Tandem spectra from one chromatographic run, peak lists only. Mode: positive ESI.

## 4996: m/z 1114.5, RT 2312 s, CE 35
strong (>30%): 805.3 952.3 953.3
medium (5-30%): 787.4 806.4 823.3 916.4 934.3 967.3

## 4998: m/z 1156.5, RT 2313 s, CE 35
strong (>30%): 847.3 994.4 995.4
medium (5-30%): 848.4 865.3 976.3 1009.3
weak (<5%): 919.5 1010.4

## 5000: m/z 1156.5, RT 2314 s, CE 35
strong (>30%): 847.4 994.3 995.3
medium (5-30%): 848.4 865.3 919.5 976.4 1009.2
weak (<5%): 787.3 1010.3 1027.3

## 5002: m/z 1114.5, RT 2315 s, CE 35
strong (>30%): 805.4 952.3 953.4
medium (5-30%): 787.3 806.4 877.3 916.3 934.4 967.2
weak (<5%): 788.4 823.4 968.3

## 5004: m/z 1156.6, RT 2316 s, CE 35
strong (>30%): 847.4 994.4 995.4
medium (5-30%): 848.4 865.3 919.4 976.4 1009.3
weak (<5%): 787.3 1010.5

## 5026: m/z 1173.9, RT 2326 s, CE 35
strong (>30%): 865.4 1012.5
medium (5-30%): 847.3 883.3 937.4 976.3 994.3 1011.8 1027.2 1045.3 1156.4

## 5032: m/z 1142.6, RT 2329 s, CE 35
strong (>30%): 833.4 980.4 981.5
medium (5-30%): 815.4 834.4 905.5 944.3 962.4 963.5 995.3 1082.5 1083.6 1123.7
weak (<5%): 851.3 945.4 996.4 1122.7 1124.5

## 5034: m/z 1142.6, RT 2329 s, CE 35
strong (>30%): 833.4 980.4 981.4
medium (5-30%): 815.4 816.4 834.4 851.3 944.3 962.4 963.4 995.3 1081.6 1082.6 1083.6 1121.6 1122.6
weak (<5%): 797.4 905.4 996.3 1067.4 1124.4

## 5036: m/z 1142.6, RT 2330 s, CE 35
strong (>30%): 833.4 980.4 981.4
medium (5-30%): 797.4 815.4 834.4 851.2 944.4 962.4 995.3 1081.6 1082.6 1083.6 1121.6 1122.6
weak (<5%): 816.4 905.4 963.4 996.4

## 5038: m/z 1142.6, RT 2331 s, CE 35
strong (>30%): 833.4 980.4 981.4
medium (5-30%): 797.4 815.4 816.4 834.5 851.4 944.3 962.4 963.5 995.3 1082.6 1083.6 1122.6
weak (<5%): 1081.5 1124.5

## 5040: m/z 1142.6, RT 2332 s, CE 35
strong (>30%): 833.4 980.4 981.4
medium (5-30%): 797.6 815.3 816.4 834.5 944.4 962.3 995.4 1081.6 1082.5 1083.6 1122.3
weak (<5%): 851.4 945.5 963.4 1124.5

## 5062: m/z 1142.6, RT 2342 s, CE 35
strong (>30%): 833.4 980.4 981.4
medium (5-30%): 797.4 815.3 816.4 834.4 944.3 962.4 963.4 995.4 1082.5 1083.5 1122.6 1124.4
weak (<5%): 905.5 1123.5

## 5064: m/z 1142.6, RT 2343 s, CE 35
strong (>30%): 833.4 980.4 981.4
medium (5-30%): 797.5 815.4 816.5 834.5 851.4 944.4 962.4 995.4 1081.6 1082.6 1083.6 1122.6 1124.4
weak (<5%): 905.5 945.4 963.4

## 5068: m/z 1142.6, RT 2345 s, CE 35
strong (>30%): 833.5 980.4 981.3
medium (5-30%): 815.3 816.5 834.5 851.3 944.4 962.4 963.5 995.2 1082.6 1083.6 1122.7
weak (<5%): 797.5 905.5 996.4

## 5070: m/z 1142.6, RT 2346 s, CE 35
strong (>30%): 833.4 980.4 981.5
medium (5-30%): 797.4 815.4 816.5 834.5 851.3 905.4 944.3 962.4 963.4 995.3 1081.7 1082.6 1083.5 1122.6
weak (<5%): 1121.6 1124.5

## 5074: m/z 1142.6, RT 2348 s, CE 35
strong (>30%): 833.3 980.3 981.4
medium (5-30%): 797.4 815.4 816.4 834.4 851.3 944.4 962.3 963.4 995.4 1081.5 1082.6 1083.5 1122.7 1124.5
weak (<5%): 905.5 1121.5 1123.7

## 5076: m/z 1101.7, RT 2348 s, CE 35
strong (>30%): 665.2 1043.4
medium (5-30%): 485.3 486.3 607.3 632.3 647.2 648.2 666.3 891.4 892.3 1044.6 1082.9 1083.6 1084.6
weak (<5%): 339.3 988.3

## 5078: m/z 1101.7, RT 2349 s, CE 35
strong (>30%): 665.3 1043.4
medium (5-30%): 339.2 485.3 486.2 607.4 647.3 648.4 666.3 834.3 891.5 892.3 1044.4 1083.6 1084.6
weak (<5%): 504.3 632.4 745.2

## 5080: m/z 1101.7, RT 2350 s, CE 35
strong (>30%): 665.2 1043.4
medium (5-30%): 485.2 486.2 607.3 647.3 648.4 666.3 834.4 891.5 892.4 1044.5 1083.6 1084.6
weak (<5%): 339.2 504.3 745.2

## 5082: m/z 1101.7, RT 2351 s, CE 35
strong (>30%): 665.2 1043.4
medium (5-30%): 485.2 486.3 607.3 647.3 648.4 666.4 891.5 892.3 1044.4 1083.6 1084.5
weak (<5%): 339.3 504.3 834.4 988.5

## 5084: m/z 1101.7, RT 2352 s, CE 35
strong (>30%): 665.3 666.2 1043.4
medium (5-30%): 339.2 485.3 486.3 607.3 647.4 648.4 667.2 835.4 892.4 893.4 1044.5 1083.6 1084.6 1085.7
weak (<5%): 632.2 834.3 859.3 891.4

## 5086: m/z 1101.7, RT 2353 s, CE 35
strong (>30%): 665.2 1043.4
medium (5-30%): 485.2 486.3 607.4 647.3 648.4 666.2 834.4 892.3 1044.4 1083.5 1084.7
weak (<5%): 339.1 745.2 891.4

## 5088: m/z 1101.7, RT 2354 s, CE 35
strong (>30%): 665.3
medium (5-30%): 485.3 486.3 607.2 647.3 648.3 666.4 834.3 892.5 1043.3 1044.4 1083.5 1084.5
weak (<5%): 339.0 859.3

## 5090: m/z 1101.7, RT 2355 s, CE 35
strong (>30%): 665.3 1043.4
medium (5-30%): 485.2 486.3 607.3 647.3 648.4 666.2 892.4 1044.5 1083.5 1084.6
weak (<5%): 632.2 834.5

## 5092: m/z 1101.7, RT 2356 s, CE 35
strong (>30%): 665.2
medium (5-30%): 339.3 485.2 486.3 607.3 647.2 648.3 666.3 892.5 1043.3 1044.5 1083.6 1084.6
weak (<5%): 504.2

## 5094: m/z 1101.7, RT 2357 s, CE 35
strong (>30%): 665.2 1043.3
medium (5-30%): 485.3 486.2 504.3 607.1 647.3 648.3 666.3 745.2 891.4 892.3 1044.5 1083.5 1084.5
weak (<5%): 339.1 834.3 859.4

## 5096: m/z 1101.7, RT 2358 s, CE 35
strong (>30%): 665.3 1043.5
medium (5-30%): 485.2 486.2 607.3 647.3 666.2 834.4 891.7 892.5 1083.6 1084.7
weak (<5%): 339.2 632.2 648.4 745.3 859.4 1044.6

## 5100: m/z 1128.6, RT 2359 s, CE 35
strong (>30%): 819.4 966.3 967.4 1068.6
medium (5-30%): 820.4 837.3 891.4 916.3 981.4 1067.7 1069.6 1108.6
weak (<5%): 787.3 948.5 999.5 1107.7

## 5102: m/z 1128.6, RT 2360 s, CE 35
strong (>30%): 819.3 966.4 967.4 1067.6 1068.6
medium (5-30%): 787.3 820.4 837.4 891.4 916.4 948.3 981.3 996.6 999.1 1066.8 1069.6 1107.6 1108.7
weak (<5%): 965.8

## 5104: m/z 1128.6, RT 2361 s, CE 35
strong (>30%): 819.4 966.3 967.3 1067.7 1068.7
medium (5-30%): 787.3 820.4 837.3 916.3 948.4 981.3 999.2 1066.8 1069.7 1107.6 1108.7
weak (<5%): 891.4 982.4

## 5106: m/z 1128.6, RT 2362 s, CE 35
strong (>30%): 819.4 966.3 967.3 1067.6 1068.7
medium (5-30%): 787.3 820.4 837.3 891.5 916.3 948.4 981.3 1066.4 1069.7 1107.7 1108.7
weak (<5%): 838.4 999.3

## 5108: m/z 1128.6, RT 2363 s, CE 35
strong (>30%): 819.3 966.3 967.3 1068.7
medium (5-30%): 787.3 820.4 837.3 891.4 916.3 981.3 1067.8 1069.6 1108.7
weak (<5%): 948.4

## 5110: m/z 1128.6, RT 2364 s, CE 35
strong (>30%): 819.4 966.3 967.3 1067.6 1068.6
medium (5-30%): 820.4 837.2 916.3 981.3 1066.5 1069.7 1107.6 1108.7
weak (<5%): 891.5 948.4 949.4 1053.5

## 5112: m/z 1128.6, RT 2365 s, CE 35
strong (>30%): 819.4 966.3 967.4 1067.7 1068.6
medium (5-30%): 820.5 837.2 916.4 948.4 981.3 999.3 1066.9 1069.6 1107.7 1108.7
weak (<5%): 787.3 891.4 982.3

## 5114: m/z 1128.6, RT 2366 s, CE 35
strong (>30%): 819.3 966.3 967.5 1067.6 1068.6
medium (5-30%): 787.3 820.5 916.4 917.4 981.3 996.7 1066.8 1069.6 1107.5 1108.7
weak (<5%): 837.3 891.5 948.4 982.2

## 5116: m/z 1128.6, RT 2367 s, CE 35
strong (>30%): 819.4 966.3 967.4 1068.6
medium (5-30%): 820.5 916.4 948.5 981.4 982.5 1067.8 1069.7 1108.7
weak (<5%): 837.5 1066.9

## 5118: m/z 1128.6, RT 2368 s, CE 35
strong (>30%): 819.4 966.3 967.4 1067.6 1068.6
medium (5-30%): 820.5 948.4 981.3 982.5 996.5 1066.7 1069.6 1107.6 1108.6
weak (<5%): 787.4 837.3 916.3 997.6 999.1

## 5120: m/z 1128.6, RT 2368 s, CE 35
strong (>30%): 819.3 966.4 967.4 1068.6
medium (5-30%): 820.4 891.5 948.4 965.8 981.3 982.5 1067.7 1069.6 1108.7
weak (<5%): 787.4 837.4 916.4

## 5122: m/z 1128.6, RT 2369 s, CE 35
strong (>30%): 819.4 966.3 967.4 1068.7
medium (5-30%): 787.3 820.5 891.4 916.4 948.5 981.3 982.4 1053.3 1067.8 1069.7 1108.7

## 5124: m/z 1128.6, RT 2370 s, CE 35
strong (>30%): 819.4 966.3 967.4 1067.6 1068.6
medium (5-30%): 820.5 916.3 948.3 981.3 1069.7 1107.6 1108.7 1109.7
weak (<5%): 891.4 982.3 1066.5

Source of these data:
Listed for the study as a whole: Arabidopsis thaliana, blank sample
MS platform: LTQ-FT (Thermo Fisher Scientific)
This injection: genotype: wild-type; organism: Arabidopsis thaliana; tissue: leaf; ecotype: Col-0
Study: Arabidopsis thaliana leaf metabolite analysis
